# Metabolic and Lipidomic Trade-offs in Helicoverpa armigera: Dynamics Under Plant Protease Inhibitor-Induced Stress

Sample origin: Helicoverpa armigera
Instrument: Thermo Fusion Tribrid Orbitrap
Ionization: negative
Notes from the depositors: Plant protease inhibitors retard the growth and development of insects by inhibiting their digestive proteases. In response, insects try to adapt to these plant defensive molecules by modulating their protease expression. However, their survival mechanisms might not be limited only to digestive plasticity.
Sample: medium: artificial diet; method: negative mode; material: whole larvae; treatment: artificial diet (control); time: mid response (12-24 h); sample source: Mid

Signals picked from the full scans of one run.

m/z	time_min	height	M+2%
826.4868	10.50	5.5e4	-
206.6441	10.50	4.3e4	-
206.8902	10.50	3.7e4	-
715.5667	10.50	2.3e4	-
790.5175	10.50	2.3e4	-
898.5630	10.50	1.5e4	-
591.5016	10.50	1.2e4	-
762.5301	10.50	1.1e4	-
685.4843	10.53	5.6e4	-
819.5567	10.53	2.9e4	-
833.6724	10.53	2.3e4	-
206.6460	10.53	1.2e4	-
621.4753	10.56	6.2e4	-
206.7675	10.56	5.3e4	-
760.5623	10.56	2.9e4	-
956.5185	10.56	2.0e4	-
559.4746	10.56	1.9e4	-
856.5726	10.56	1.7e4	-
911.5269	10.56	1.6e4	-
870.5911	10.56	1.4e4	-
873.5504	10.56	1.2e4	-
911.5694	10.56	1.1e4	-
940.5395	10.56	1.1e4	-
768.5465	10.56	9.8e3	-
768.4844	10.56	9.8e3	-
711.5001	10.59	8.9e4	-
623.4920	10.59	6.2e4	-
772.5601	10.59	4.4e4	-
826.4708	10.59	2.3e4	-
617.4791	10.59	1.3e4	-
720.5411	10.59	9.6e3	-
828.5267	10.61	9.1e4	-
833.6479	10.61	1.8e4	-
721.5030	10.61	1.7e4	-
647.5160	10.61	1.6e4	-
1174.7677	10.61	1.3e4	-
671.4680	10.64	5.2e4	-
814.5446	10.64	3.3e4	-
910.5239	10.64	2.9e4	-
728.5187	10.64	1.6e4	-
826.4443	10.64	1.4e4	-
624.4951	10.67	2.7e4	-
662.4795	10.67	1.3e4	-
663.4853	10.67	9.5e3	-
720.5022	10.67	9.2e3	-
598.5079	10.70	1.6e4	-
813.5424	10.73	7.8e4	-
697.4838	10.73	4.5e4	-
843.5496	10.73	3.5e4	49
665.5494	10.73	3.1e4	-
672.4710	10.73	2.0e4	-
735.5278	10.73	1.2e4	-
902.5805	10.73	1.2e4	-
572.4911	10.73	1.2e4	-
1175.7789	10.76	4.4e4	-
771.5687	10.76	3.2e4	-
891.5478	10.76	1.7e4	-
888.5706	10.76	1.7e4	-
881.5289	10.76	1.4e4	-
957.5239	10.76	9.7e3	-
671.5150	10.79	8.7e4	8
1030.5249	10.79	7.9e4	15
689.5255	10.79	7.3e4	-
884.5203	10.79	7.0e4	34
856.5336	10.79	6.7e4	-
760.5152	10.79	5.8e4	-
647.4887	10.79	5.3e4	21
696.4988	10.79	5.0e4	-
824.5483	10.79	4.9e4	-
794.4979	10.79	4.5e4	-
819.5366	10.79	4.0e4	-
795.4889	10.79	3.2e4	-
936.5223	10.79	2.7e4	-
451.3415	10.79	2.6e4	-
735.5687	10.79	2.4e4	-
758.5363	10.79	2.2e4	-
664.4781	10.79	2.2e4	-
872.5670	10.79	2.1e4	-
942.4723	10.79	2.0e4	-
659.4827	10.79	2.0e4	-
997.5268	10.79	1.9e4	-
659.5460	10.79	1.9e4	-
616.5170	10.79	1.5e4	-
978.5124	10.79	1.5e4	-
377.2737	10.79	1.4e4	-
863.4769	10.79	1.4e4	-
717.4728	10.79	1.3e4	-
623.5277	10.79	1.3e4	-
677.5251	10.79	1.2e4	-
924.5154	10.79	1.1e4	-
925.5250	10.79	1.1e4	-
659.4722	10.79	9.6e3	-
455.1029	10.79	9.5e3	-
643.4582	10.79	9.4e3	-
544.4513	10.82	8.8e4	34
852.5776	10.82	8.7e4	20
584.4908	10.82	7.4e4	-
586.4618	10.82	6.6e4	30
550.4852	10.82	5.6e4	-
882.5502	10.82	3.9e4	-
